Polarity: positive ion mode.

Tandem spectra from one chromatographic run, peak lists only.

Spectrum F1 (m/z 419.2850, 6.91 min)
-----
91.0578=100.00
92.0612=3.65
121.0137=4.05
155.0738=3.62
184.9526=12.82
202.9688=3.01
256.0233=5.64
277.0164=3.07
333.1854=3.56
419.2836=47.68
-----

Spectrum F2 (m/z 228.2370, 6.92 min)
-----
71.0889=8.84
72.0472=16.15
72.0877=4.81
101.0871=6.92
103.0992=8.65
108.0445=5.19
114.0976=9.42
116.1087=20.39
188.0870=17.88
228.2394=100.00
-----

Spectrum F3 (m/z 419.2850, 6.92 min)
-----
91.0571=100.00
112.0498=2.39
121.0129=3.05
184.9540=14.59
186.9518=2.20
202.9637=3.02
256.0260=2.60
293.1358=3.34
333.1763=4.93
419.2858=51.37
-----

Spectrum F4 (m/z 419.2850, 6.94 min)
-----
91.0577=43.26
112.0519=1.70
121.0140=4.00
142.0630=2.61
155.0773=1.67
184.9504=4.70
293.1353=3.59
333.1775=3.56
380.0622=2.42
419.2828=100.00
-----

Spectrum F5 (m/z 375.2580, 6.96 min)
-----
106.1158=5.50
127.0415=8.33
150.9223=4.83
166.0667=3.67
184.0817=4.00
200.0496=8.17
249.1096=20.67
259.9043=4.17
333.2180=3.83
375.2570=100.00
-----

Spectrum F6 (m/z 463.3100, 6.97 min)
-----
91.0570=3.79
111.0416=3.78
215.0914=3.14
251.0385=3.42
314.2271=3.88
337.1594=4.62
347.8192=11.00
365.8382=3.97
385.1943=6.84
463.3113=100.00
-----

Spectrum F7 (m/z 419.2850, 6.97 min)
-----
83.0139=1.37
91.0572=10.86
112.0549=2.07
121.0105=2.00
127.0364=2.92
142.0653=1.32
155.0698=2.33
293.1411=8.87
294.1474=3.50
419.2850=100.00
-----

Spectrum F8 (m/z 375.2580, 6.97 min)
-----
95.0478=7.99
98.0428=3.92
103.0422=4.07
127.0433=11.44
137.0998=4.54
199.9229=3.92
249.1250=7.99
289.1509=6.11
331.9355=4.54
375.2578=100.00
-----

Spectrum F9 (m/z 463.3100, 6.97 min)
-----
105.0782=6.92
172.0721=5.42
243.1277=18.57
247.1382=4.96
314.1310=4.04
338.1653=6.00
347.8207=8.65
358.8228=4.04
375.1869=3.81
463.3105=100.00
-----

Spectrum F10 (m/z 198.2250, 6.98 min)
-----
72.9400=10.12
78.9906=13.26
79.9867=8.67
91.0547=6.02
120.9475=11.08
138.9532=100.00
139.9542=6.51
153.0688=7.47
156.9603=12.29
180.0830=6.51
-----

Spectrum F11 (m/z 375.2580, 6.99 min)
-----
82.0687=1.85
84.0484=1.71
109.0649=1.71
121.0723=1.93
230.2498=1.93
234.8448=1.64
249.1145=3.21
250.1109=2.42
337.1025=2.00
375.2583=100.00
-----

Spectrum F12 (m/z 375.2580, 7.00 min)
-----
129.0415=1.33
157.0645=2.19
159.0466=1.27
236.2480=1.22
249.1127=11.43
250.1139=2.45
258.8820=3.47
287.8564=1.63
304.1800=1.27
375.2570=100.00
-----

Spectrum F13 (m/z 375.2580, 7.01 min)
-----
93.0374=6.37
95.0870=2.96
156.0758=2.02
156.0847=1.70
171.0727=4.48
184.9674=1.70
245.1044=1.70
249.1160=10.28
289.1524=2.78
375.2546=100.00
-----

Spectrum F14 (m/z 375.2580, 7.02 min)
-----
162.1324=1.27
181.0898=1.32
187.0731=1.27
231.0927=1.27
245.1976=1.27
249.1144=14.01
250.1194=6.87
290.1530=1.27
338.8691=2.59
375.2548=100.00
-----

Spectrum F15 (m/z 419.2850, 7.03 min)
-----
70.0703=3.14
77.0442=3.23
155.0715=6.47
250.0885=3.62
263.1088=4.76
285.0553=4.66
289.8483=3.14
293.1530=15.04
321.8640=5.61
419.2818=100.00
-----

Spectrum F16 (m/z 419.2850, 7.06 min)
-----
88.0239=2.81
91.0502=9.40
164.0953=3.17
214.1221=3.42
293.1487=6.35
293.1711=7.57
321.8395=4.76
374.3180=6.23
376.3201=3.42
419.2831=100.00
-----

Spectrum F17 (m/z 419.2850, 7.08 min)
-----
83.0153=15.08
91.0592=11.80
142.0669=8.36
144.0167=5.57
161.1377=4.43
293.1425=10.16
317.0623=13.60
374.3055=17.87
401.9809=8.69
419.2903=100.00
-----

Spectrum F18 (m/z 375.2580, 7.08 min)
-----
95.0931=4.45
98.0359=9.08
123.0685=6.59
131.0331=4.63
168.8706=11.21
214.8581=6.76
248.1452=4.27
249.1090=5.69
334.2607=4.63
375.2622=100.00
-----

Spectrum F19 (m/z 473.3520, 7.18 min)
-----
98.0728=2.56
109.1055=2.87
139.1190=2.35
149.1342=2.46
169.1034=2.56
219.1897=3.07
219.2263=2.87
305.1702=5.02
349.8349=3.38
473.3551=100.00
-----

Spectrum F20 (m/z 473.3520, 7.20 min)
-----
85.0692=7.65
93.0737=7.35
157.0984=5.15
219.1812=6.76
251.0517=6.62
305.1669=5.15
323.1178=5.29
369.1610=7.06
416.2889=10.30
473.3509=100.00
-----

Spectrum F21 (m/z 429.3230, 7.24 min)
-----
102.9635=2.78
104.0299=2.50
138.9911=15.03
200.9886=2.41
259.1561=5.57
305.0364=2.23
330.8276=5.47
365.8309=3.15
365.8499=2.50
429.3264=100.00
-----

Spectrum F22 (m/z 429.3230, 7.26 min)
-----
79.0590=3.50
81.0729=6.02
135.0459=14.98
138.9990=3.64
155.0806=5.60
312.3007=4.06
347.8153=3.36
347.8341=4.20
365.8395=5.74
429.3260=100.00
-----

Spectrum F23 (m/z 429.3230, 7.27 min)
-----
120.9744=5.69
138.9885=6.11
223.2126=5.90
235.0831=5.48
261.1480=5.06
330.8220=8.22
348.7376=5.06
365.8346=5.90
366.8499=5.27
429.3272=100.00
-----

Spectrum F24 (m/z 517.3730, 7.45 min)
-----
174.1243=100.00
201.1267=71.15
332.1704=46.15
345.3172=53.83
417.3205=46.15
433.1400=48.09
434.8129=74.97
457.7938=50.00
476.8169=48.09
477.8010=53.83
-----

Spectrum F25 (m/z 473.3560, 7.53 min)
-----
82.0782=3.80
85.1027=3.50
95.0880=3.50
109.1078=5.47
112.0130=3.96
211.1518=3.80
251.1775=3.80
368.0322=5.63
397.8333=4.11
473.3504=100.00
-----

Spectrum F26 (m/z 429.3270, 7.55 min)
-----
81.0747=8.89
98.0648=5.21
117.0750=4.44
136.0616=3.83
138.9952=9.04
207.1101=4.44
262.1819=9.04
330.8220=4.75
330.8380=3.99
429.3247=100.00
-----

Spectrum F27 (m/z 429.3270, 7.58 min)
-----
93.0778=3.57
120.9804=10.58
138.9897=3.32
161.1451=3.32
194.0713=3.45
305.9863=4.06
318.0830=9.10
347.8248=6.40
411.3525=3.20
429.3238=100.00
-----

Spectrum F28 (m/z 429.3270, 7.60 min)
-----
185.1031=7.15
194.9173=4.36
244.0521=7.15
285.0628=4.71
285.8467=4.36
320.0811=4.36
347.8323=4.36
390.3141=4.54
423.7318=11.35
429.3284=100.00
-----

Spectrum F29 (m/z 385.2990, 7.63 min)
-----
71.0762=5.77
91.0563=13.46
125.0016=10.82
184.0866=6.01
187.0969=6.97
225.1039=5.77
265.2669=5.77
286.2634=6.01
287.8571=24.52
385.3008=100.00
-----

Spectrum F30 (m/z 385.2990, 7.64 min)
-----
115.0573=3.97
125.0955=5.24
128.1107=3.97
166.0652=3.81
271.0905=3.65
274.0434=3.81
287.8615=12.38
287.8927=6.98
327.9707=5.71
385.2945=100.00
-----

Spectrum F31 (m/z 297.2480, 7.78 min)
-----
67.0593=7.18
86.0622=5.44
88.0427=45.04
117.0741=5.69
121.1047=7.67
187.9935=6.93
230.2512=15.10
256.2355=100.00
257.2383=7.43
281.1133=5.94
-----

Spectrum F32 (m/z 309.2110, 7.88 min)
-----
93.0686=8.44
136.0532=7.13
161.1006=16.32
209.8784=100.00
210.8853=14.07
227.8797=8.70
227.8879=12.36
227.8989=10.32
229.9001=6.38
245.9021=13.88
-----

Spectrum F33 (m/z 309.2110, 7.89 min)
-----
109.1044=7.71
136.0299=8.64
161.1195=9.58
209.8770=100.00
210.8780=23.18
210.8912=7.71
225.9129=8.41
227.8922=32.93
228.8965=7.24
250.9898=8.41
-----

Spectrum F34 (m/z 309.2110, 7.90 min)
-----
209.8771=100.00
210.8655=5.07
210.8856=5.21
211.8838=17.80
227.8667=8.61
227.8870=38.65
228.8719=6.08
228.9025=11.58
245.8932=6.66
250.9019=12.88
-----

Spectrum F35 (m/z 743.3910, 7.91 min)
-----
119.0156=10.59
167.0417=7.75
181.0903=7.43
300.1938=19.45
325.1357=8.20
409.2288=25.12
497.2769=85.69
497.3232=19.45
498.2967=17.70
743.3898=100.00
-----

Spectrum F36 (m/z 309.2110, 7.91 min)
-----
91.0561=6.65
131.1040=15.04
132.9151=12.51
209.8794=100.00
210.8758=9.05
210.9846=6.39
224.9418=5.33
227.8951=17.18
228.8996=9.45
243.9097=7.72
-----

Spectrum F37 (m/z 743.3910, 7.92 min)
-----
149.0168=5.61
184.0836=7.76
409.2321=46.48
410.2274=11.38
497.2845=70.21
498.2848=18.10
601.4623=7.69
688.7728=6.09
725.4027=13.62
743.3922=100.00
-----

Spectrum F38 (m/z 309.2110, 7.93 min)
-----
77.0435=5.39
110.0636=5.92
174.0533=6.29
180.9380=6.10
181.9242=4.67
192.8809=11.36
204.0102=5.92
209.8759=100.00
210.8771=6.46
227.8883=39.67
-----

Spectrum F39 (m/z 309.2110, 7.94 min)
-----
78.9855=11.80
97.0872=7.73
118.0752=12.02
131.0670=16.09
179.9305=7.08
209.8787=100.00
209.9811=7.08
210.8813=24.68
227.8840=37.33
228.8954=10.94
-----

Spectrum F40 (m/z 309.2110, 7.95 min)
-----
91.0555=12.90
209.8800=100.00
210.8823=34.42
211.8767=7.57
227.8977=25.12
228.8898=18.76
229.8845=8.09
230.9002=7.06
266.1127=7.75
272.9431=6.54
-----

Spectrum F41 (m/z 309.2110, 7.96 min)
-----
107.0572=6.59
135.0469=20.87
161.0899=12.40
209.8814=100.00
210.8762=19.90
210.9017=16.64
211.8734=9.27
219.0292=6.44
227.8882=7.54
250.9116=5.18
-----

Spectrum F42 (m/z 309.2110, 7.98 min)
-----
103.9604=11.23
118.0693=5.24
135.0496=12.43
178.9643=11.38
200.1308=6.74
209.8811=100.00
210.0013=7.34
211.8787=8.23
227.8896=21.11
228.8978=9.58
-----

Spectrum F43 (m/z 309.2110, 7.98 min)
-----
116.0723=6.56
118.0832=8.01
135.0466=40.06
153.9323=9.47
161.1050=16.52
167.0977=8.01
209.8789=100.00
210.8849=29.61
211.8702=14.56
227.8895=63.13
-----

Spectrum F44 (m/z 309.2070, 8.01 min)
-----
77.0427=15.39
118.0799=5.04
135.0493=6.62
143.0862=5.04
146.0744=4.75
161.0990=6.48
193.1735=5.32
209.8799=100.00
210.8816=26.34
227.8894=49.34
-----

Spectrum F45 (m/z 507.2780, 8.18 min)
-----
89.0614=14.40
91.0567=5.33
105.0708=4.48
171.0914=5.44
177.1355=5.44
190.0490=7.98
204.1302=3.75
298.2706=4.48
381.1476=7.38
507.2795=100.00
-----

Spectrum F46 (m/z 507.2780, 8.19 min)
-----
91.0596=6.73
133.1113=5.20
136.0772=5.04
144.0507=4.43
196.2126=10.09
217.1616=4.43
276.2431=5.66
293.8263=4.59
471.3727=6.88
507.2801=100.00
-----

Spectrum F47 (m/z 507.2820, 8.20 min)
-----
133.0877=9.19
214.9616=5.03
252.2790=7.44
272.1571=7.22
359.1750=6.56
418.3119=6.34
425.8004=18.37
452.2563=5.91
468.0257=5.47
507.2746=100.00
-----

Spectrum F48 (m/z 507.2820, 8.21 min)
-----
95.0140=73.46
121.1067=87.73
137.0965=89.83
200.1013=51.02
226.2655=55.12
302.1562=69.39
351.0862=95.93
414.1351=53.05
456.7964=100.00
478.2665=71.42
-----

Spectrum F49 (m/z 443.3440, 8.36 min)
-----
79.0565=6.10
91.0508=2.65
91.0639=9.39
128.0670=4.57
131.0846=3.45
155.0877=10.43
270.0973=2.81
333.2938=4.65
383.4005=3.93
443.3407=100.00
-----

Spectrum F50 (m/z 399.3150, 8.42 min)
-----
82.0684=4.04
93.0696=3.77
95.0896=3.77
135.0447=4.18
136.0217=6.14
174.8592=3.77
266.2777=11.85
282.0518=8.23
285.1478=4.74
399.3159=100.00
-----

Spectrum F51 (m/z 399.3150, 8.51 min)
-----
88.0813=41.03
96.0857=34.61
109.0973=39.76
184.0815=33.33
215.8438=34.61
230.2597=33.33
241.9291=35.91
242.9344=34.61
278.8645=100.00
318.8770=33.33
-----

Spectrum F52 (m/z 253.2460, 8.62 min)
-----
71.0738=5.43
84.0834=5.01
97.0937=4.59
98.0623=100.00
99.0737=17.32
218.9262=10.02
-----

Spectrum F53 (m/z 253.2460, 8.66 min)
-----
96.0942=8.36
98.0635=100.00
107.0893=4.28
156.9717=21.19
192.9864=5.95
196.9120=11.34
200.9223=5.95
209.1196=4.65
214.1090=4.28
227.2210=6.13
-----

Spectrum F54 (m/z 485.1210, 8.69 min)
-----
130.0763=6.48
155.0856=5.30
203.1472=4.32
219.1744=14.14
220.1829=4.91
268.8114=5.69
269.0027=4.52
370.1172=7.26
445.3008=12.77
485.1142=100.00
-----

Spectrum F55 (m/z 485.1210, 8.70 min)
-----
132.0488=5.27
219.1764=13.65
219.1924=3.72
265.0911=3.03
325.1330=4.79
341.0295=3.32
343.0148=2.73
347.8251=3.22
477.2854=3.61
485.1218=100.00
-----

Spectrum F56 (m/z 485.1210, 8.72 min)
-----
167.9485=0.87
219.1744=3.15
227.9539=0.90
234.9460=0.79
265.0761=1.66
357.1714=1.39
365.8510=0.90
397.9829=1.01
462.9462=0.82
485.1205=100.00
-----

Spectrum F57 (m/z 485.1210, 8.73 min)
-----
122.9435=0.79
165.0554=0.67
201.0977=1.36
210.0282=0.62
218.9419=0.62
227.0413=0.59
241.0976=0.87
429.9222=0.85
442.7168=0.87
485.1226=100.00
-----

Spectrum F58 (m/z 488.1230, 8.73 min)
-----
72.0454=15.98
122.1096=24.86
132.0543=29.59
150.9892=14.79
203.0939=23.66
203.1445=24.86
219.1789=48.54
229.9608=34.90
336.8672=17.75
488.1172=100.00
-----

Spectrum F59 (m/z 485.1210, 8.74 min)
-----
227.9648=0.67
228.9614=1.12
314.0897=0.57
471.9087=0.73
485.1196=100.00
-----

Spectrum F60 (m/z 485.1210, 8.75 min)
-----
83.0859=0.56
84.0533=0.85
202.1353=0.89
284.0433=1.23
333.1863=1.41
339.2549=0.56
356.2948=0.58
390.2212=0.54
407.7782=0.58
485.1237=100.00
-----

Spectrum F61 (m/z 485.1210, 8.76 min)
-----
125.0642=0.56
149.0503=0.56
225.0603=0.54
268.9956=0.70
285.0397=0.56
297.1735=0.77
320.8685=0.58
388.3416=0.58
481.3869=0.56
485.1185=100.00
-----

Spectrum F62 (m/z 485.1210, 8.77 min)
-----
177.1694=1.17
179.0332=1.17
225.0658=1.21
262.2903=0.92
263.0631=1.17
325.2025=1.38
341.0526=1.05
416.8262=1.59
450.4879=1.25
485.1225=100.00
-----

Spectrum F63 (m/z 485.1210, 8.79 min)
-----
81.0726=4.18
85.1054=3.55
164.1105=3.30
221.0533=4.69
286.2757=4.06
301.8559=3.42
347.8217=6.46
362.1854=3.55
467.3447=3.67
485.1259=100.00
-----

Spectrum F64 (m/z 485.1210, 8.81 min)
-----
163.1284=29.56
210.0422=82.95
233.1275=29.56
282.8628=75.03
358.2965=63.63
374.2190=35.23
392.3231=29.56
428.1953=100.00
429.2246=30.67
443.3214=37.51
-----

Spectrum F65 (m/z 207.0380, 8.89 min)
-----
78.0088=4.50
78.9878=100.00
83.0646=3.41
83.9447=3.68
106.0007=3.68
110.0506=4.37
120.0487=6.68
121.0465=13.37
123.0572=6.14
132.0584=3.41
-----

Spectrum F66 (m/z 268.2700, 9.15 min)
-----
84.0850=6.87
86.1006=100.00
87.0948=2.58
87.1060=4.29
127.9529=2.41
140.1090=6.35
142.1350=3.11
154.1288=3.47
243.8944=4.35
268.2704=98.14
-----

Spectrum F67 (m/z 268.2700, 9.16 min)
-----
69.0745=3.04
71.0876=5.29
86.0993=82.57
87.0984=3.10
95.0914=2.89
140.1095=6.23
145.0865=3.01
156.1477=2.31
157.1456=2.01
268.2710=100.00
-----

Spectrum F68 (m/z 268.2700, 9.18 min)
-----
69.0709=2.26
84.0860=2.75
86.1002=86.38
87.1023=3.78
112.0800=3.44
140.1128=2.77
142.1259=3.24
156.1429=4.58
268.2697=100.00
-----

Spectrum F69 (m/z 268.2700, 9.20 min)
-----
84.0845=3.34
86.0996=100.00
87.0981=2.12
140.1113=3.28
142.1247=2.22
143.1326=2.39
156.1452=2.81
170.1592=2.78
201.9222=2.75
268.2692=89.55
-----

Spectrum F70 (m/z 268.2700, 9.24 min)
-----
84.0842=4.54
86.1001=85.06
103.0270=4.25
127.9570=4.54
128.9557=3.81
140.1104=4.84
147.9939=3.96
156.1449=10.27
234.9531=4.40
268.2717=100.00
-----

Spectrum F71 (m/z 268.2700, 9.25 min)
-----
84.0865=3.81
86.0990=100.00
102.0986=8.62
140.1131=13.42
141.1179=3.67
145.8549=3.53
185.8971=3.39
186.1029=3.53
212.2083=3.81
268.2691=46.22
-----

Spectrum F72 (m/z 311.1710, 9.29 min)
-----
77.0413=4.73
91.0583=5.34
105.0753=12.65
107.0532=9.29
118.0811=16.88
133.1027=6.58
135.0470=76.95
146.0770=17.16
161.1001=100.00
162.1026=4.48
-----

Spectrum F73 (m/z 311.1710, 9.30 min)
-----
77.0424=6.26
91.0570=5.98
105.0741=8.69
107.0535=6.01
118.0819=9.58
133.1051=4.75
135.0477=57.47
146.0769=12.71
161.1005=100.00
162.1041=9.58
-----

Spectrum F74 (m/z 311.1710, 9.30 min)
-----
105.0739=2.07
117.0731=4.25
118.0812=12.08
119.0804=3.08
133.1062=5.20
135.0482=56.54
136.0501=3.51
146.0754=16.25
161.1003=100.00
162.1040=9.16
-----

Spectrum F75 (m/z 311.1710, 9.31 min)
-----
77.0418=5.01
91.0574=4.75
105.0736=8.47
107.0525=4.80
118.0803=11.24
133.1056=4.07
135.0477=67.09
146.0765=16.80
161.1005=100.00
162.1024=8.98
-----

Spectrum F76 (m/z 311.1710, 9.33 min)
-----
105.0738=3.08
117.0733=4.51
118.0810=7.54
133.1031=3.22
135.0483=44.24
136.0494=3.09
146.0767=15.92
147.0464=2.44
161.1004=100.00
162.1036=6.82
-----

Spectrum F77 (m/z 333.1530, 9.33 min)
-----
73.0511=15.04
88.0810=12.76
91.0553=31.88
118.9982=13.44
121.0702=18.23
191.0045=100.00
207.0377=89.50
209.0156=20.28
225.0450=18.91
258.8954=28.25
-----

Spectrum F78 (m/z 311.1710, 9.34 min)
-----
77.0413=7.18
91.0575=6.21
105.0732=8.75
107.0523=7.73
118.0814=12.08
133.1060=4.08
135.0481=62.99
146.0776=17.66
161.1007=100.00
162.1054=9.03
-----

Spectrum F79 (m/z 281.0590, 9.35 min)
-----
179.0077=16.35
191.0055=24.35
205.0224=26.93
207.0103=28.05
207.0372=25.49
242.9331=20.19
248.9945=100.00
249.9908=27.56
250.9714=38.45
252.9639=16.19
-----

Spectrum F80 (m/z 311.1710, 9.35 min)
-----
91.0587=6.11
107.0530=6.62
118.0816=10.85
135.0479=56.45
146.0780=14.56
161.1001=100.00
162.1034=7.65
191.0061=7.33
207.0367=6.16
248.9946=10.22
-----

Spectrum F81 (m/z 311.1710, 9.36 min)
-----
91.0577=10.93
118.0820=13.46
135.0484=67.48
146.0766=19.89
161.1007=100.00
191.0056=15.43
207.0353=13.02
248.9949=31.57
265.0243=16.58
281.0570=11.38
-----

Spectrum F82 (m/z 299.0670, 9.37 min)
-----
191.0057=13.88
205.0212=17.82
207.0362=15.49
248.9948=100.00
249.9951=22.29
250.9839=24.67
265.0266=67.09
266.0262=14.73
267.0166=17.63
281.0574=42.41
-----

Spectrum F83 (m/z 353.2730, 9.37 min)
-----
85.0532=30.98
191.0055=25.61
207.0406=22.40
209.0226=20.94
248.9923=100.00
249.9941=37.43
250.9823=38.43
265.0251=76.37
281.0566=68.70
299.0726=24.63
-----

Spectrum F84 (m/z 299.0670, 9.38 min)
-----
191.0061=14.86
205.0213=19.19
207.0366=14.33
248.9947=100.00
249.9954=20.17
250.9842=24.60
265.0263=65.19
266.0265=15.67
267.0194=13.26
281.0579=39.50
-----

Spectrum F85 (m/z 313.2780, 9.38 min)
-----
191.0055=41.80
192.9877=16.82
205.0202=14.48
207.0372=51.22
248.9946=100.00
249.9938=18.20
250.9774=18.60
265.0261=72.56
266.0220=14.69
281.0571=21.26
-----

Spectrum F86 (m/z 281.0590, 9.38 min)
-----
69.0735=12.27
95.0903=10.87
191.0099=20.40
192.9847=17.83
205.0215=23.51
207.0058=12.63
248.9952=100.00
249.9956=13.02
250.9750=49.88
265.0248=21.33
-----

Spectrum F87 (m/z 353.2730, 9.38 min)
-----
73.0492=14.51
91.0576=17.74
191.0052=32.25
205.0198=15.95
207.0347=25.78
248.9962=85.84
249.9922=29.93
250.9667=17.74
265.0290=100.00
281.0543=50.54
-----

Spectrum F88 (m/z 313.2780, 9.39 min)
-----
73.0494=12.29
191.0067=36.35
205.0213=11.65
207.0370=37.30
248.9937=100.00
249.9933=13.84
250.9792=23.41
265.0272=56.88
267.0075=9.87
281.0587=23.91
-----

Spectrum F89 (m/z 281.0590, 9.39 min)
-----
179.0048=13.01
191.0077=18.04
192.9844=17.76
205.0224=27.66
222.9452=18.90
248.9938=100.00
249.9956=19.57
250.9728=57.86
265.0276=40.50
267.0084=17.88
-----

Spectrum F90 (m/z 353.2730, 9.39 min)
-----
73.0496=17.59
81.0744=17.18
109.1065=19.42
207.0391=15.39
248.9975=64.40
250.9787=28.83
265.0234=100.00
266.0400=14.32
267.0110=28.22
281.0604=62.99
-----

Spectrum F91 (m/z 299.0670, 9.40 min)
-----
191.0062=15.16
205.0214=17.07
207.0367=13.75
248.9949=100.00
249.9958=21.02
250.9840=23.06
265.0261=70.46
266.0266=15.01
267.0242=12.37
281.0572=39.58
-----

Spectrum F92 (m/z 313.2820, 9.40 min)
-----
73.0500=13.10
191.0060=47.78
192.9872=13.66
205.0220=14.37
207.0374=45.17
248.9946=100.00
249.9950=17.99
250.9839=26.78
265.0261=66.65
281.0569=26.29
-----

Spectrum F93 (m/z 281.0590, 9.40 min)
-----
69.0737=42.50
81.0734=34.28
83.0890=38.62
91.0582=27.47
93.0737=35.11
95.0900=46.46
97.1049=31.49
107.0892=36.30
248.9938=100.00
265.0268=26.12
-----

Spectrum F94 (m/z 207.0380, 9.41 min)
-----
72.0494=30.44
78.9862=100.00
98.9599=5.12
100.0223=16.46
102.0387=16.31
120.0490=14.28
121.0134=4.50
139.0711=4.81
146.0665=12.42
192.1256=6.52
-----

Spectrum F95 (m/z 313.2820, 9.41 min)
-----
73.0494=13.55
191.0082=27.44
192.9867=18.01
207.0364=25.73
209.0240=10.82
248.9950=100.00
249.9937=19.21
250.9762=16.48
265.0272=49.78
281.0603=26.37
-----

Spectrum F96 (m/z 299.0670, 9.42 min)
-----
191.0062=20.61
205.0221=20.45
207.0370=23.88
248.9941=100.00
249.9959=25.76
250.9920=19.62
265.0259=93.90
266.0251=17.94
267.0238=15.17
281.0578=55.32
-----

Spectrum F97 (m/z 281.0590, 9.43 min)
-----
69.0729=58.01
77.0418=42.04
79.0580=50.68
81.0727=64.40
83.0878=100.00
91.0572=49.54
93.0735=51.27
95.0896=51.12
97.0686=41.85
97.1041=50.10
-----

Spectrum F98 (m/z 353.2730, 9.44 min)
-----
79.0560=45.19
91.0572=32.10
93.0727=32.52
95.0524=29.47
95.0877=36.82
105.0719=27.00
106.0669=33.33
107.0888=27.20
109.0689=58.69
165.1298=100.00
-----

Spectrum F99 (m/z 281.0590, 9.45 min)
-----
69.0742=45.63
81.0724=65.58
83.0885=85.40
91.0582=49.93
93.0731=100.00
95.0874=59.18
97.0679=73.00
97.1049=88.53
107.0892=55.81
121.1052=49.29
-----

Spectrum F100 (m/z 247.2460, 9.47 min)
-----
107.0618=13.96
120.9543=7.43
124.0926=100.00
148.0936=23.43
149.9102=11.26
177.0787=19.59
191.0056=52.05
193.0134=8.11
203.0743=11.94
207.0370=20.50
-----
